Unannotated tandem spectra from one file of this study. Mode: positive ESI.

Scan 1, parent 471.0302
(197.990 43), (198.998 329), (335.013 1000), (336.016 53), (471.029 731)

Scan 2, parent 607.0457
(156.906 71), (198.998 844), (294.304 77), (324.654 69), (335.013 1000), (336.016 88), (386.421 78), (471.029 605), (559.242 74), (607.044 347)

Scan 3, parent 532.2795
(104.108 551), (162.956 76), (219.972 82), (277.854 75), (386.987 71), (423.345 72), (473.205 398), (473.226 90), (474.673 70), (532.279 1000)

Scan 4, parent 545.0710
(104.108 762), (137.024 188), (146.982 466), (273.039 613), (345.957 99), (409.055 129), (415.436 111), (467.205 98), (485.263 1000), (545.070 108)

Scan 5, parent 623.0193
(214.972 355), (238.193 61), (238.196 75), (350.987 1000), (358.844 60), (373.893 62), (417.805 60), (487.003 277), (570.587 71), (623.018 120)

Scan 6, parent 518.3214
(104.108 475), (116.140 30), (131.043 31), (146.982 40), (313.273 41), (338.672 30), (459.247 522), (495.923 29), (500.830 30), (518.321 1000)

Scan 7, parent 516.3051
(104.108 581), (146.982 120), (176.189 23), (230.946 29), (244.961 30), (250.941 25), (311.258 36), (457.232 648), (458.235 38), (516.305 1000)

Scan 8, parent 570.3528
(104.108 307), (146.982 248), (386.746 62), (420.023 81), (434.039 64), (465.436 66), (491.191 73), (511.279 652), (565.370 68), (570.352 1000)

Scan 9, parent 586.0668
(159.006 441), (176.008 74), (186.235 74), (295.021 275), (313.031 338), (314.035 102), (449.047 1000), (450.051 263), (527.273 92), (586.066 775)

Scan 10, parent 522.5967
(104.108 306), (176.004 57), (184.073 734), (208.779 60), (273.007 67), (314.130 58), (325.154 68), (482.469 67), (504.344 90), (522.596 1000)

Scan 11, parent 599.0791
(176.784 70), (215.992 66), (291.254 65), (351.271 67), (442.535 71), (463.063 124), (463.990 66), (502.523 65), (559.808 71), (599.079 1000)

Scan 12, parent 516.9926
(104.108 784), (146.982 309), (270.837 50), (311.257 170), (380.977 188), (408.456 49), (412.470 55), (453.454 48), (457.232 1000), (458.235 299)

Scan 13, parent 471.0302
(197.990 46), (198.998 463), (283.225 30), (292.228 33), (335.013 1000), (398.074 31), (409.172 45), (433.740 32), (461.805 35), (471.029 698)

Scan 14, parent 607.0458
(173.828 71), (189.183 64), (198.998 144), (335.013 1000), (444.335 63), (447.484 64), (464.316 77), (471.029 817), (479.795 63), (607.045 779)

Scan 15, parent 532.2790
(104.108 306), (162.956 71), (207.793 54), (309.239 57), (363.837 55), (420.105 56), (420.662 57), (473.205 296), (473.227 69), (532.279 1000)

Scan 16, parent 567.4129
(295.021 331), (341.667 78), (431.037 1000), (457.675 72), (480.200 73), (521.552 73), (522.473 72), (523.062 86), (525.270 73), (530.561 75)

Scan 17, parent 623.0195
(106.940 76), (214.972 117), (242.813 76), (350.987 855), (439.747 82), (479.847 82), (487.003 1000), (488.006 96), (532.138 78), (623.018 916)

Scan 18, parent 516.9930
(104.108 802), (146.982 269), (179.010 59), (263.206 59), (265.005 57), (305.023 58), (311.258 115), (457.231 1000), (458.235 106), (464.205 58)

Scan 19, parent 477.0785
(159.005 254), (168.086 259), (222.075 283), (240.280 250), (269.918 259), (291.997 250), (327.046 315), (417.239 318), (468.337 308), (477.078 1000)

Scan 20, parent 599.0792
(159.005 517), (173.021 280), (291.002 68), (313.031 101), (326.039 103), (327.047 351), (449.047 267), (463.063 620), (491.295 78), (599.078 1000)

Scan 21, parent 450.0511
(159.006 1000), (160.009 160), (194.950 49), (295.021 235), (313.031 656), (314.035 81), (378.884 49), (388.477 55), (436.004 49), (450.050 407)

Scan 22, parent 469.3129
(115.004 34), (150.013 34), (163.898 36), (197.990 38), (299.001 38), (332.998 47), (334.005 38), (401.420 34), (424.222 36), (469.312 1000)

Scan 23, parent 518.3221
(104.108 877), (105.111 58), (146.982 299), (159.982 54), (313.273 204), (385.072 56), (458.236 66), (459.247 1000), (491.235 60), (518.320 268)

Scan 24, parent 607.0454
(122.108 58), (198.998 335), (238.300 60), (238.303 61), (321.899 56), (335.013 766), (471.029 667), (472.032 62), (582.968 58), (607.045 1000)

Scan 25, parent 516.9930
(104.108 842), (114.895 135), (146.982 126), (269.928 138), (309.710 121), (340.290 126), (353.913 121), (445.786 124), (457.232 1000), (493.183 123)

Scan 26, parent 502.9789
(173.021 61), (230.945 270), (252.724 56), (254.159 54), (366.961 1000), (443.252 100), (464.415 54), (472.700 53), (488.017 65), (502.976 649)

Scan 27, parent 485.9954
(146.982 71), (198.998 152), (213.013 133), (213.964 96), (214.972 269), (292.031 81), (335.013 321), (349.029 388), (350.987 1000), (367.864 74)

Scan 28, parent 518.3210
(104.108 826), (146.982 52), (276.736 53), (292.699 56), (313.274 62), (458.235 82), (458.819 52), (459.247 816), (487.438 55), (518.320 1000)

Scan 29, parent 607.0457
(145.132 73), (198.998 93), (226.169 75), (322.233 75), (335.013 201), (344.291 89), (433.844 84), (471.029 535), (583.221 74), (607.045 1000)

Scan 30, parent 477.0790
(173.021 389), (281.340 177), (286.027 174), (294.116 175), (327.283 194), (348.332 200), (394.063 189), (411.386 211), (415.665 178), (477.078 1000)

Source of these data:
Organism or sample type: Bathymodiolus puteoserpentis
Method: AP-MALDI imaging, DHB matrix, positive mode
Study: MetaboLights MTBLS805 - GNPS Spatial metabolomics of in situ, host-microbe interactions (On-tissue MALDI imaging MS/MS assay)
Repository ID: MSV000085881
